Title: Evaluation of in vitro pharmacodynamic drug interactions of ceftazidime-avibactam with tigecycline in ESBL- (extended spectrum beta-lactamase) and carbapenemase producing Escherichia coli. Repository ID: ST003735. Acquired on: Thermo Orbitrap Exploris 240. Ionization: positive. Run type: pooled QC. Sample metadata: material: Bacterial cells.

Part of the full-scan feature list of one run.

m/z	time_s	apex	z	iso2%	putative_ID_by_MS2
671.4694	61	8.0e6	1	7
245.1857	62	1.2e8	1	1
328.2227	62	5.3e7	1	1
279.1700	62	1.8e7	1	-
316.2228	63	1.3e7	1	1
122.0810	64	1.2e7	-	-
100.0756	65	4.1e7	-	-
100.0756	67	3.8e7	-	-
100.0756	69	3.9e7	-	-
100.0756	75	2.2e7	-	-
116.0705	81	1.5e7	-	-
332.3309	82	6.8e6	-	-	C23H42N [M]+
100.0756	89	3.0e7	-	-
251.1500	91	6.5e7	1	-
271.2014	91	3.0e7	1	-
241.1546	91	1.3e7	1	-	C12H21N2O3+
257.1857	92	4.4e7	1	-	C13H25N2O3+
158.1174	92	1.3e7	1	-
305.1856	93	1.8e7	1	-
227.1389	93	1.5e7	1	-	C11H19N2O3+
291.1700	93	1.5e7	1	-	C16H23N2O3+
289.1580	93	9.4e6	1	-
172.0425	93	8.7e6	-	-	C7H10NO2S+
100.0755	94	5.6e7	1	-
354.2384	94	9.5e6	1	-	C18H32N3O4+
359.1810	98	6.7e6	1	-	C16H27N2O7+
340.2228	100	6.6e6	-	-	C17H30N3O4+
321.1805	101	2.9e7	-	-	C17H25N2O4+
255.1702	101	2.8e7	-	-	C13H23N2O3+
259.1650	101	1.4e7	1	6	C12H23N2O4+
307.1650	101	1.3e7	-	-	C16H23N2O4+
386.2284	101	8.4e6	-	-
342.2020	102	1.6e8	1	-	C16H28N3O5+
356.2177	102	2.7e7	1	-
376.1863	102	2.0e7	1	-
118.0861	102	1.8e7	1	12	C5H12NO2+
392.2542	102	1.5e7	1	-
586.3803	102	1.4e7	1	-
132.1017	102	1.4e7	-	-
155.0813	102	1.3e7	-	-
374.1742	102	1.3e7	-	-	C16H28N3O5S+
199.1076	102	1.2e7	1	-	C9H15N2O3+
277.1179	102	1.1e7	-	-
489.3066	102	9.7e6	1	-	C26H41N4O5+
439.2547	102	8.7e6	-	-	C21H35N4O6+
261.1231	102	8.3e6	1	-	C14H17N2O3+
245.0953	103	1.6e7	1	-
358.2697	103	9.7e6	1	-
181.0970	103	9.4e6	-	-	C9H13N2O2+
412.2229	103	6.8e6	1	-
441.3068	106	8.9e7	1	3	C22H41N4O5+
289.1544	110	2.4e7	1	1	C16H21N2O3+
88.1119	110	6.7e6	-	-	C5H14N+
245.0953	112	1.2e7	1	5
241.1546	116	1.4e7	1	-	C12H21N2O3+
485.2602	117	5.1e7	1	3
243.1338	117	4.9e7	1	1	C11H19N2O4+
116.0705	124	2.7e7	1	-
687.5007	125	3.8e7	1	8
227.1753	125	1.8e7	1	-	C12H23N2O2+
376.2228	125	8.8e6	1	3
572.4011	125	6.6e6	1	-
344.2540	126	2.8e8	1	2
199.1804	126	8.2e6	1	-	C11H23N2O+
213.1597	128	7.1e6	1	-
685.4850	129	1.9e7	1	-
122.0810	129	9.2e6	-	-
342.2384	132	2.6e8	1	1
683.4691	133	1.9e7	1	-
122.0810	133	8.3e6	-	-
279.1700	135	1.4e8	1	1
136.0616	136	7.4e6	1	-	C5H6N5+
371.1811	137	7.2e6	1	-
122.0810	141	8.1e6	-	-
116.0705	142	1.5e7	-	-
427.2913	144	1.6e7	-	-	C21H39N4O5+
313.1545	146	1.0e7	1	4	Phe-Phe, C18H20N2O3 [M+H]+
245.1858	147	4.7e8	1	1
99.0916	148	7.1e6	1	-	C5H11N2+
86.0963	149	1.7e7	1	-	C5H12N+
275.1389	150	1.0e7	1	-	C15H19N2O3+
413.2758	154	2.2e7	1	3	C20H37N4O5+
330.2385	154	8.0e6	1	-
122.0811	155	8.3e6	-	-
439.2913	156	7.4e7	1	3	C22H39N4O5+
328.2228	163	2.1e8	1	1
122.0810	163	8.5e6	-	-
655.4381	164	1.7e7	1	7
279.1700	169	1.3e8	1	1
251.1500	174	2.2e8	1	-
471.2447	175	9.0e6	1	4	C21H35N4O8+
491.2861	179	1.9e7	1	4	C25H39N4O6+
104.1069	179	8.6e6	-	-	Choline, C5H14NO [M]+
116.0705	180	1.5e7	-	-
122.0811	180	8.4e6	-	-
265.1545	181	1.1e8	1	1	C14H21N2O3+
114.0661	181	7.4e6	-	-
394.2336	182	2.6e7	1	-
104.1069	183	1.4e7	-	-	Choline, C5H14NO [M]+
104.1069	187	1.9e7	-	-	Choline, C5H14NO [M]+
114.0661	188	2.3e7	1	-
263.1422	193	4.6e7	1	5	C11H23N2O3S+
104.1069	193	3.4e7	-	-	Choline, C5H14NO [M]+
104.1069	195	4.2e7	-	-	Choline, C5H14NO [M]+
269.1065	196	3.4e7	1	4	C11H17N4O2S+
116.0705	196	1.6e7	-	-
104.1069	198	4.6e7	-	-	Choline, C5H14NO [M]+
104.1069	201	7.6e7	1	-	Choline, C5H14NO [M]+
122.0811	203	8.0e6	-	-
544.3701	204	8.9e6	1	-
104.1069	206	1.2e8	-	-	Choline, C5H14NO [M]+
235.1188	206	4.2e7	-	-	C11H15N4O2+
116.0705	206	1.6e7	-	-
104.1069	209	1.6e8	1	-	Choline, C5H14NO [M]+
105.1102	209	8.7e6	1	-
104.1068	210	1.5e8	1	-
522.4221	212	1.1e7	1	4
316.2227	213	8.7e7	1	-
199.1440	213	1.1e7	1	-	C10H19N2O2+
631.4381	213	7.8e6	1	7
132.1018	213	7.3e6	-	-	C6H14NO2+
235.1187	216	5.8e7	1	-	C11H15N4O2+
546.3858	217	9.2e6	1	7
336.1916	218	2.2e7	1	2
237.1344	218	1.2e7	1	-
132.1018	218	9.1e6	-	-	C6H14NO2+
231.1701	220	6.7e8	1	-	C11H23N2O3+
72.0807	220	1.7e7	1	-
247.1076	220	8.4e6	1	-	C13H15N2O3+
122.0811	221	7.9e6	-	-
270.1923	223	2.2e8	1	1	C12H24N5O2+
130.0974	223	1.2e7	1	-	C5H12N3O+
70.0650	224	9.5e6	1	-
132.1018	226	1.2e7	-	-	C6H14NO2+
86.0963	229	2.1e7	-	-	C5H12N+
116.0705	229	1.4e7	-	-
229.1546	230	1.7e8	-	-
132.1018	231	1.9e7	-	-	C6H14NO2+
314.2072	232	3.6e7	1	-
304.1766	232	1.8e7	1	-
122.0811	235	8.1e6	-	-
263.1389	237	3.4e7	-	-
122.0811	237	7.9e6	-	-
132.1018	239	3.5e7	-	-	C6H14NO2+
326.2072	244	1.7e7	-	-	C16H28N3O4+
122.0810	244	7.2e6	-	-
510.3283	245	1.3e7	1	5
132.1018	246	4.4e7	-	-	C6H14NO2+
116.0705	246	1.4e7	-	-
229.1467	248	6.8e6	-	-
265.1545	250	5.8e7	1	1	C14H21N2O3+
263.1423	251	2.5e7	1	6	C11H23N2O3S+
86.0963	251	2.3e7	-	-	C5H12N+
360.1916	251	9.4e6	1	-
132.1018	253	4.9e7	-	-	C6H14NO2+
229.1604	254	9.4e6	-	-
70.0650	255	1.0e7	1	-
229.1470	255	1.0e7	1	-
622.3802	255	1.0e7	1	8
70.0638	255	9.3e6	1	-
229.1544	256	1.4e9	1	1
394.2334	256	1.8e7	1	-
539.3183	256	7.3e6	1	-
86.0963	257	2.6e7	-	-	C5H12N+
70.0650	258	1.1e7	1	-
276.1704	259	1.1e7	1	-	C15H22N3O2+
230.1516	259	1.1e7	1	-
229.1485	259	1.1e7	-	-
70.0638	259	9.6e6	1	-
132.1018	261	6.8e7	-	-
86.0963	263	3.3e7	-	-	C5H12N+
514.3231	263	2.8e7	1	4	C24H44N5O7+
560.3648	263	1.7e7	1	-
470.2970	264	1.6e7	1	-	C22H40N5O6+
116.0705	267	1.4e7	-	-
242.1861	268	1.3e8	1	1	C12H24N3O2+
132.1018	268	9.6e7	-	-	C6H14NO2+
263.1388	268	7.2e7	-	-
573.3964	269	1.3e7	1	6
120.0807	269	2.0e7	-	-	C8H10N+
86.0963	270	5.1e7	-	-	C5H12N+
122.0810	270	8.3e6	-	-
231.1126	271	1.2e7	1	-
332.2177	272	4.0e7	1	2	C15H30N3O5+
116.0705	272	1.6e7	-	-
120.0806	273	3.7e7	-	-	C8H10N+
132.1017	274	1.3e8	-	-	C6H14NO2+
295.1649	277	1.2e8	1	1	C15H23N2O4+
122.0810	277	7.5e6	-	-
166.0861	278	2.8e8	-	-	C9H12NO2+
120.0806	279	9.0e7	-	-	C8H10N+
249.1267	279	1.2e7	1	-	C10H21N2O3S+
122.0810	282	8.2e6	-	-
594.3491	283	2.0e7	1	8
70.0650	283	7.8e6	1	-
166.0861	284	4.8e8	1	1	C9H12NO2+
132.1018	284	1.7e8	-	-	C6H14NO2+
86.0963	284	7.4e7	-	-	C5H12N+
149.0596	284	6.6e6	1	-
172.1063	285	1.1e7	1	-
